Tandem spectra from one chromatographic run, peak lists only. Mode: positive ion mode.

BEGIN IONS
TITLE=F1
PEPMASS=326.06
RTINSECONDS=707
207.160 9
215.104 9
229.031 11
233.172 31
249.212 35
250.171 21
251.257 11
253.138 28
266.332 9
268.795 18
279.108 20
279.844 12
281.330 34
288.946 23
292.937 17
293.790 9
296.949 17
299.819 8
302.334 18
307.116 100
308.074 49
317.055 28
END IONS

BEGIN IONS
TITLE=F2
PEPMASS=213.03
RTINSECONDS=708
69.004 8
119.087 9
120.934 6
123.054 6
124.911 11
139.158 7
141.013 7
143.159 9
149.136 7
166.189 6
167.163 17
171.106 7
172.008 7
177.210 28
182.988 11
185.070 61
189.863 7
195.135 100
197.982 22
198.841 6
202.766 8
213.033 99
END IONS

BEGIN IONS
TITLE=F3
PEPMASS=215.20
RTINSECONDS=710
93.109 8
94.951 11
107.064 9
118.962 13
145.123 8
147.050 17
149.835 9
154.965 12
157.816 28
158.810 75
169.018 27
173.015 29
179.205 8
186.059 12
187.098 51
191.811 26
196.919 100
198.097 14
200.167 14
201.053 9
205.158 12
206.132 12
END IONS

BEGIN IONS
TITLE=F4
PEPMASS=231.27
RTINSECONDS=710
97.953 70
98.943 32
130.079 18
131.088 12
140.980 26
141.969 12
157.151 10
162.990 11
170.979 27
171.921 19
173.074 13
184.991 25
186.126 11
187.072 20
189.085 28
195.099 10
199.146 11
203.205 31
213.095 100
214.202 58
216.007 11
227.047 10
END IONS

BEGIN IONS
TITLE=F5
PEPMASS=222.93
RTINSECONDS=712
123.020 18
134.993 36
137.058 17
138.086 16
139.155 22
145.085 20
149.077 21
151.090 98
153.119 26
163.055 32
167.183 36
177.092 36
179.160 16
181.105 18
187.206 19
194.177 19
195.172 28
204.047 81
205.110 100
207.861 17
210.089 18
217.224 17
END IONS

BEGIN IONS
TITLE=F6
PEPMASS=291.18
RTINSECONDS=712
121.055 7
161.001 12
173.187 7
207.088 10
207.874 10
223.076 8
227.266 7
228.121 10
231.131 28
233.164 14
245.182 16
246.880 17
249.149 22
249.807 8
255.214 16
259.082 10
261.132 12
262.238 7
263.064 25
273.089 100
274.268 28
282.202 17
END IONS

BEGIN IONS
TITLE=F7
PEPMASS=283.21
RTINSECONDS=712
135.024 6
167.065 6
169.076 7
173.012 5
181.074 6
183.069 7
191.140 6
195.212 9
211.080 10
215.074 14
223.025 13
224.067 8
225.111 26
227.041 13
237.163 20
239.112 89
251.215 7
254.809 11
260.115 6
265.041 100
266.155 6
268.271 7
END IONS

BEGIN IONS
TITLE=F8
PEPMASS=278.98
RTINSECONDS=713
149.058 24
166.904 4
201.183 5
204.182 35
204.931 100
206.916 12
214.159 5
219.277 5
221.027 9
233.113 10
237.182 5
241.150 5
242.884 6
247.016 7
250.181 9
250.979 4
260.273 12
261.100 36
END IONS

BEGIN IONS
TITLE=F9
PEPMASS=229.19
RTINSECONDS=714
105.007 14
108.035 77
114.055 10
130.122 13
131.041 9
151.031 63
154.905 20
161.081 45
169.045 10
172.793 45
182.956 27
184.129 14
187.101 23
187.859 11
192.993 17
205.911 13
211.207 100
212.194 18
212.914 17
214.265 33
216.902 17
220.198 21
END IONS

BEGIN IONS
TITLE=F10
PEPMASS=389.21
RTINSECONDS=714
149.020 11
217.108 15
273.181 29
274.956 13
297.124 17
307.173 17
313.267 19
315.138 13
325.152 13
329.328 12
331.193 100
332.331 13
333.126 10
343.322 16
344.970 32
352.681 11
357.343 22
358.017 11
359.430 17
361.295 21
371.141 97
386.744 11
END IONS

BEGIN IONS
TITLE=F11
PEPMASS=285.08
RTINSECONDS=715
149.137 6
168.926 5
203.141 9
205.177 10
213.129 8
214.157 5
215.172 11
217.123 44
223.000 22
223.954 8
225.150 13
228.215 7
229.108 8
239.054 44
243.108 100
249.093 11
253.021 5
257.051 83
266.129 10
267.061 81
268.093 13
270.833 7
END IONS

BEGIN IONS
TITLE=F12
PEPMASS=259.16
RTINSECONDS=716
165.090 9
175.062 28
190.936 7
213.211 17
214.864 7
216.096 9
229.167 5
230.024 29
231.189 100
240.081 7
241.049 26
244.178 19
END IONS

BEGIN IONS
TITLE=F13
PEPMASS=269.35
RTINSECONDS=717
134.855 4
149.003 7
153.178 4
173.043 4
191.152 8
201.200 22
205.225 6
215.186 4
217.188 8
219.222 14
221.108 5
222.976 15
233.090 11
240.888 16
250.999 100
END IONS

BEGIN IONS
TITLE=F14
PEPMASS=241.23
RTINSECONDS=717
147.149 4
163.126 7
170.936 5
171.989 6
182.137 7
187.198 4
195.002 22
198.029 18
199.009 13
211.843 5
213.097 100
223.053 37
224.081 16
225.185 10
226.182 62
227.119 14
239.178 6
END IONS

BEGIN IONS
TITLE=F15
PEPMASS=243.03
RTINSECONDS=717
107.935 8
161.066 4
172.209 5
173.092 8
174.970 8
183.144 5
185.196 6
197.090 12
197.983 9
199.118 14
200.076 11
202.106 7
212.964 44
214.113 29
215.239 31
219.756 9
225.258 38
226.087 21
227.059 62
228.083 34
240.120 5
241.119 100
END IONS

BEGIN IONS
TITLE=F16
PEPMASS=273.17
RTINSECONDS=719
100.000 40
110.121 25
116.979 18
171.924 35
177.101 26
184.813 22
199.063 19
201.127 33
203.017 26
213.139 21
214.870 23
217.025 56
227.172 61
229.218 40
230.258 26
231.251 38
236.998 29
243.968 20
245.098 100
250.061 36
257.110 24
258.281 54
END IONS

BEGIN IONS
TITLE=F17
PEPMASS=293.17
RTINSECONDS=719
101.019 10
179.080 6
203.105 6
204.894 5
206.203 8
223.201 9
224.877 7
234.927 15
247.125 13
249.041 6
251.078 5
253.119 12
257.304 7
264.921 19
268.924 6
270.209 6
275.038 100
276.154 6
278.916 11
283.961 15
284.782 5
290.883 5
END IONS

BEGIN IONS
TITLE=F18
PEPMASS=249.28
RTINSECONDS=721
84.891 11
107.110 16
123.034 11
133.050 12
136.989 14
147.053 15
148.867 13
150.806 11
153.006 26
157.117 11
160.795 52
163.070 9
177.141 11
189.232 33
190.837 28
193.070 44
194.933 10
205.214 30
219.966 18
220.966 69
225.747 19
231.136 100
END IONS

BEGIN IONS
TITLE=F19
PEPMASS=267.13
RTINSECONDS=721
147.130 10
160.973 18
165.192 7
167.129 10
175.219 12
182.030 8
185.189 7
187.128 15
189.151 22
193.108 17
195.117 13
196.934 9
198.861 7
205.210 7
206.165 8
207.086 34
211.231 12
217.109 42
221.115 18
231.021 20
239.161 16
249.164 100
END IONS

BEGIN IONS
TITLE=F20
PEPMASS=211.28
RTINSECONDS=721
80.982 6
94.956 15
98.891 7
109.046 14
112.963 8
123.009 13
127.168 9
136.929 11
141.087 11
142.110 73
149.048 26
151.130 10
152.984 7
155.059 7
159.193 25
165.141 27
169.043 21
175.178 20
177.046 20
179.141 7
183.096 33
193.104 100
END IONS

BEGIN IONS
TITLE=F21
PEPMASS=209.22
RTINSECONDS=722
109.006 42
123.147 8
125.054 5
127.043 7
135.064 27
138.969 80
148.948 12
151.187 8
152.864 26
163.118 9
164.090 9
165.136 12
166.155 5
167.121 25
173.053 11
179.963 6
181.144 11
191.071 100
END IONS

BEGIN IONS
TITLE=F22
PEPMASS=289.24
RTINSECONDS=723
111.088 4
125.142 4
159.020 8
160.874 9
163.164 6
174.949 5
177.141 9
189.212 7
201.164 11
205.091 23
215.099 10
217.276 13
220.754 25
227.150 5
229.018 9
231.213 4
233.221 6
243.133 13
257.090 5
261.162 8
271.137 100
END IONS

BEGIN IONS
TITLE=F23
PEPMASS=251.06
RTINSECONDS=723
95.119 10
110.866 17
117.089 10
145.189 16
152.998 19
177.090 20
179.056 38
180.800 17
188.930 16
191.092 13
193.084 10
194.180 13
195.062 14
201.145 100
204.996 19
206.871 17
215.125 12
219.235 13
220.982 26
222.964 50
233.122 100
248.938 19
END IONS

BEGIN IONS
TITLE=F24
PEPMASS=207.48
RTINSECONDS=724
89.019 16
121.160 4
123.045 8
132.961 34
135.160 6
137.116 7
145.142 27
147.073 22
149.165 22
150.971 100
161.118 14
163.096 11
165.107 14
173.064 4
179.186 23
180.060 5
189.206 61
190.099 7
192.178 13
193.199 9
END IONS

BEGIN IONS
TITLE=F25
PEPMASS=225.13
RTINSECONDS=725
109.055 11
111.123 5
123.093 5
137.084 8
147.067 9
150.958 9
152.932 11
163.051 7
165.032 16
166.922 10
168.994 4
179.102 22
183.123 8
188.985 15
195.801 5
197.056 25
201.006 6
201.980 29
207.079 100
210.053 8
210.943 4
216.051 11
END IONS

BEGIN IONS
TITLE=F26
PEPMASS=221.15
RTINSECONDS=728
81.099 7
106.854 9
113.011 8
133.178 11
143.027 11
147.160 9
150.855 16
161.069 27
163.047 7
165.084 13
166.799 7
175.202 36
177.132 16
179.045 36
185.068 37
189.066 11
193.195 28
197.788 9
199.003 9
203.142 100
216.037 19
218.150 13
END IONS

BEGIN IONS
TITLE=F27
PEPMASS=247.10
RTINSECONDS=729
106.967 10
110.025 7
111.113 6
130.849 8
135.164 6
137.027 19
150.072 19
164.170 7
172.884 37
187.237 23
188.810 23
192.857 6
194.914 12
199.108 6
201.176 19
203.124 14
205.126 22
218.156 33
219.010 67
227.943 12
229.223 100
237.855 12
END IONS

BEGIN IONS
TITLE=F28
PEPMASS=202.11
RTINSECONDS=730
109.065 5
142.135 100
144.985 4
146.026 9
148.050 6
156.120 6
160.131 10
170.155 43
172.981 10
174.079 20
182.050 9
184.104 42
184.994 6
187.123 4
END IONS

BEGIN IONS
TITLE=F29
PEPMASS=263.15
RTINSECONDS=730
138.899 19
147.088 9
153.000 41
165.067 7
175.035 49
177.150 7
189.059 8
203.199 10
205.121 14
205.889 11
206.772 23
217.170 31
220.998 10
227.218 15
228.930 6
230.820 6
233.245 64
235.261 9
239.911 8
244.989 100
247.025 6
250.296 8
END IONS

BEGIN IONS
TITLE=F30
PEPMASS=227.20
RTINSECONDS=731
90.875 24
148.968 6
156.974 5
158.924 100
163.067 5
166.994 6
175.093 8
177.012 4
180.967 18
191.068 18
199.115 7
209.105 55
END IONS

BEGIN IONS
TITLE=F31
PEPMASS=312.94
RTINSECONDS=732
90.956 29
136.911 13
149.073 100
194.970 18
225.241 13
227.188 15
239.138 15
240.875 24
245.014 50
253.260 12
267.103 70
271.102 11
276.929 13
278.991 18
280.183 16
281.176 25
284.189 37
285.148 22
294.254 68
295.214 97
296.297 55
301.250 21
END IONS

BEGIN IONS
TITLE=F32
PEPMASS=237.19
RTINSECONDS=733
90.926 9
125.073 7
139.106 8
149.047 22
153.135 6
155.029 31
163.186 15
165.131 9
177.156 36
179.008 15
180.098 9
181.051 15
191.107 12
193.180 12
194.858 34
201.199 20
203.119 35
204.794 7
213.793 22
219.025 100
223.079 9
227.979 9
END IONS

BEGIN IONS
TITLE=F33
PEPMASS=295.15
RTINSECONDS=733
91.039 9
159.009 100
193.079 7
207.092 6
208.955 8
213.097 6
221.121 6
223.099 5
226.944 70
235.135 8
237.048 9
239.023 4
257.271 4
259.195 7
267.008 26
271.253 18
277.248 30
280.773 8
END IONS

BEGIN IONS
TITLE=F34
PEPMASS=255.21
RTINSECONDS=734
81.075 9
95.085 5
119.120 5
130.174 15
135.150 6
147.028 10
174.949 9
181.089 6
195.071 6
198.967 12
203.120 100
204.196 13
205.169 46
209.182 12
211.165 12
213.026 9
219.176 6
227.048 16
237.022 50
240.234 6
245.741 8
249.074 8
END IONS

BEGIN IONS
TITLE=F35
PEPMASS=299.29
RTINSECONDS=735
210.982 54
224.997 27
271.093 100
END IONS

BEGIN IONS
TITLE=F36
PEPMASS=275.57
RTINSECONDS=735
107.009 10
146.895 12
149.075 19
150.106 10
187.856 17
189.016 10
201.193 9
203.101 13
217.085 19
218.204 10
218.889 51
228.996 33
230.201 21
231.163 21
233.178 12
237.047 21
244.271 15
246.911 39
257.127 100
260.977 14
265.895 10
270.876 11
END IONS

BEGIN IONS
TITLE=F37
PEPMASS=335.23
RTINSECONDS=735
148.901 16
154.188 16
164.034 16
178.881 23
182.021 25
189.033 16
207.165 32
217.276 26
233.002 15
242.856 18
244.077 15
246.256 25
249.266 29
259.102 19
260.250 26
272.921 26
275.231 51
277.324 27
279.284 26
289.255 24
303.158 55
317.266 100
END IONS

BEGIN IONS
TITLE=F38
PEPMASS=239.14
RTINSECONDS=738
95.107 7
107.122 7
133.040 24
136.945 7
141.011 8
151.157 11
163.071 30
165.086 6
166.984 21
169.210 9
177.065 8
181.156 9
183.175 10
192.243 6
193.191 39
195.161 6
203.167 13
209.898 12
211.182 11
221.082 100
224.192 6
239.138 21
END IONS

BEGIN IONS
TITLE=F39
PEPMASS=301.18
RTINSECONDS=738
185.038 17
188.120 13
191.202 14
199.195 9
207.978 11
211.245 32
214.982 10
224.760 10
227.162 35
228.118 10
229.237 15
232.996 36
243.189 15
244.271 29
245.129 38
255.114 55
256.177 16
265.107 14
273.249 45
282.966 100
283.781 13
290.270 21
END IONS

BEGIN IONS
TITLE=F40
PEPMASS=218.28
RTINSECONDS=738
84.075 5
135.917 16
144.149 8
146.146 7
147.056 12
147.997 6
156.038 9
160.130 7
161.036 8
162.123 17
164.098 25
164.866 12
172.103 7
175.148 14
175.950 10
183.172 15
188.884 11
189.999 31
190.986 5
199.941 100
200.998 21
203.214 20
END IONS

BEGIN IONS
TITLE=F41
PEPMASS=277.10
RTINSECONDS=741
146.970 5
149.039 7
156.930 6
176.963 4
203.054 100
228.940 6
230.179 42
230.845 28
235.100 6
249.063 8
258.075 10
259.081 33
267.223 5
END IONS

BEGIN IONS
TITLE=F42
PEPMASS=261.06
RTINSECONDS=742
103.029 17
135.058 20
145.136 19
165.206 18
167.060 26
187.107 18
188.117 29
188.951 19
190.197 26
191.006 32
201.094 19
202.877 32
215.189 30
233.199 36
237.206 50
237.892 17
242.234 77
243.205 100
245.181 18
251.040 20
252.894 17
258.306 24
END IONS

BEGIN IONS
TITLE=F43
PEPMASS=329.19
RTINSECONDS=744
199.204 13
201.913 10
217.175 13
249.225 36
250.837 32
252.774 100
256.248 14
257.250 10
261.066 17
282.242 15
283.033 29
285.170 23
286.221 10
291.840 13
297.203 17
300.990 33
305.667 26
311.160 66
319.307 28
320.230 18
323.038 24
325.130 16
END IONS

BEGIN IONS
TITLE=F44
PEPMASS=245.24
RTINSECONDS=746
84.926 11
111.029 10
129.051 11
148.958 31
151.037 56
157.022 16
161.869 14
168.192 14
168.800 42
175.083 19
177.082 15
183.125 11
184.968 36
186.090 13
189.112 57
190.809 17
199.110 52
216.243 46
217.051 38
222.902 14
227.036 100
232.241 13
END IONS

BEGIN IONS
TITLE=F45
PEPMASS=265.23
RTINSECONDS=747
109.149 13
134.909 46
149.068 19
159.049 13
163.118 11
181.139 18
183.055 13
191.182 23
194.236 42
195.130 11
204.079 17
205.255 15
207.053 45
209.121 19
219.275 58
222.815 15
229.217 11
234.899 17
236.885 64
247.039 100
248.260 15
250.114 21
END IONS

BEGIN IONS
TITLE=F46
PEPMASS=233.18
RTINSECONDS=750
100.071 16
116.031 41
145.082 9
149.078 9
164.149 22
165.027 40
171.069 19
172.175 18
173.191 30
175.017 16
177.162 12
186.997 34
189.084 23
191.047 33
192.119 9
197.161 13
204.891 95
215.173 100
216.179 10
217.229 47
228.905 7
231.245 7
END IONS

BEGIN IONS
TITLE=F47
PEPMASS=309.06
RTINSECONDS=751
139.027 11
178.990 16
207.200 31
231.159 17
235.178 21
236.195 17
237.092 28
241.191 14
247.958 21
249.142 28
250.284 18
250.962 28
262.272 11
263.118 21
264.906 24
273.273 18
280.216 33
281.098 19
285.772 35
290.172 69
290.980 100
291.724 13
END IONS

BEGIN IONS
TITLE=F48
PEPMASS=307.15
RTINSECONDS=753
179.080 26
188.867 23
196.992 19
200.938 20
205.123 24
206.995 33
239.137 19
245.043 33
247.191 86
249.007 40
261.090 49
261.777 48
263.090 53
265.088 18
273.196 38
278.200 26
279.007 33
280.058 19
289.182 100
290.245 35
292.205 34
297.997 29
END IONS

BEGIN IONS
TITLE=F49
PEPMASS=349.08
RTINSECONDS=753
203.163 6
204.927 9
217.141 7
219.257 7
233.016 13
249.099 10
261.194 8
275.238 15
277.187 8
279.201 6
280.716 12
289.181 6
291.310 13
302.231 12
303.056 22
303.864 7
317.379 7
319.398 15
330.259 32
331.248 100
332.109 5
340.239 5
END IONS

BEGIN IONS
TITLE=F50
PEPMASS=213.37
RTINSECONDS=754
96.948 5
121.044 5
138.982 11
153.038 6
157.186 14
167.058 17
169.032 13
169.895 5
177.202 17
185.122 14
195.231 100
196.056 5
END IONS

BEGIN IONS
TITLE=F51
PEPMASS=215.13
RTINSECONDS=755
95.052 11
111.103 9
118.941 7
121.084 10
142.907 14
145.144 18
147.000 15
155.147 10
157.005 11
157.998 39
159.104 100
169.144 46
170.009 9
178.970 8
182.197 6
185.060 11
187.068 58
197.018 95
200.179 9
204.853 9
208.945 11
209.941 7
END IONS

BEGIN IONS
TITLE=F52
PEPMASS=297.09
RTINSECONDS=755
151.044 9
161.143 38
195.213 10
204.824 12
206.950 9
224.190 7
225.164 9
226.811 8
228.959 63
235.033 10
237.000 10
251.094 31
252.790 8
255.129 15
256.972 11
265.135 18
269.039 13
278.164 16
279.137 100
280.099 19
286.215 7
294.887 8
END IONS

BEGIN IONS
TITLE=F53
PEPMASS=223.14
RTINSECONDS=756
110.914 13
117.120 7
121.050 10
125.098 15
135.034 17
137.026 8
139.080 12
145.033 8
148.965 19
150.953 20
159.187 11
161.159 7
163.108 22
164.895 9
167.053 16
177.102 66
179.182 6
180.870 9
187.178 19
193.169 8
195.105 13
205.071 100
END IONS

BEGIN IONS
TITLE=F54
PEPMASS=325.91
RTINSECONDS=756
189.151 17
195.112 10
205.239 7
235.186 8
236.224 10
238.771 24
251.110 17
253.088 12
256.058 13
257.055 8
262.098 11
265.199 8
266.890 19
279.264 42
280.193 12
285.147 9
289.280 21
291.825 7
303.357 13
307.126 100
308.342 18
309.143 10
END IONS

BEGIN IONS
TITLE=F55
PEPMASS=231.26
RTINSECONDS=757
97.903 38
99.045 20
118.949 6
125.042 12
126.038 4
130.110 8
140.914 14
147.152 5
171.073 100
172.079 12
174.926 8
185.027 11
186.238 6
186.956 11
189.035 20
192.975 11
203.083 16
213.238 31
214.106 5
217.118 5
219.057 6
END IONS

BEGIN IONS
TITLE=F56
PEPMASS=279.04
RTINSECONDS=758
148.953 14
204.776 100
219.050 5
233.153 8
260.235 6
261.176 14
END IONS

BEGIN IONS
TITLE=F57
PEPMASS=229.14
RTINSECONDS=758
88.097 14
95.096 9
104.933 21
108.075 100
116.008 10
120.038 9
151.007 73
154.925 24
159.082 12
160.935 43
172.017 13
172.964 32
182.987 34
187.142 30
195.045 11
199.211 20
201.149 50
205.800 18
211.016 81
212.179 18
213.270 13
214.222 29
END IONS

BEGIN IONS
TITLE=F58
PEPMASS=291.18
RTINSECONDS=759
207.130 15
214.274 9
223.099 9
226.973 22
230.761 18
233.109 15
235.095 10
240.234 11
245.112 29
246.890 36
248.894 25
250.849 13
255.251 25
262.172 73
262.989 41
273.252 100
274.260 12
275.170 20
275.983 9
276.719 12
278.862 10
279.990 12
END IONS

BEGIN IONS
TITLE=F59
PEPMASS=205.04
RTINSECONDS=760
109.090 7
121.051 22
123.013 19
131.165 12
133.151 7
133.995 9
135.074 25
145.080 36
147.195 22
149.022 52
158.973 38
160.873 11
163.135 54
177.074 33
184.842 7
187.032 100
188.077 17
189.152 43
189.988 9
191.160 13
193.063 13
201.235 8
END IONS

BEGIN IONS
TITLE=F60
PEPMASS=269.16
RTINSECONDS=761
95.122 9
132.846 15
145.160 7
149.014 8
151.134 8
159.049 7
169.072 13
175.106 11
180.916 22
191.168 12
194.985 15
204.910 13
208.882 11
212.252 9
219.070 12
223.106 28
226.102 8
227.076 15
233.084 23
241.259 26
246.163 8
251.192 100
END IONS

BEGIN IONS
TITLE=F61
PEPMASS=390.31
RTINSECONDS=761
135.125 41
184.086 13
191.042 17
223.236 32
237.136 14
247.221 12
308.997 19
314.006 23
319.707 14
331.270 35
343.401 23
344.261 45
348.183 24
354.220 12
358.356 64
360.944 19
362.034 30
363.264 41
365.432 17
369.912 16
372.406 50
373.314 100
END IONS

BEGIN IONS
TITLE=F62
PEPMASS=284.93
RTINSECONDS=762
88.006 28
125.010 23
146.954 8
161.039 10
167.018 10
181.008 8
186.916 23
196.961 8
211.073 9
217.067 67
223.003 100
224.771 16
239.261 56
248.302 12
249.092 28
256.067 11
257.108 42
266.243 43
267.235 94
275.061 9
276.064 16
279.185 11
END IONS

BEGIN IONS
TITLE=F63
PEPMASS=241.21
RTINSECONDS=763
101.091 6
108.116 5
146.997 8
148.928 12
161.195 9
162.960 30
168.942 11
172.975 8
185.074 12
195.063 28
198.098 29
205.085 6
207.983 5
213.002 65
223.055 100
224.238 5
225.271 25
226.170 33
227.181 5
230.138 24
230.904 37
238.207 10
END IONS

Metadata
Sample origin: Okeania hirsuta
Data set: Cyanobacteria, Okeania hirsuta
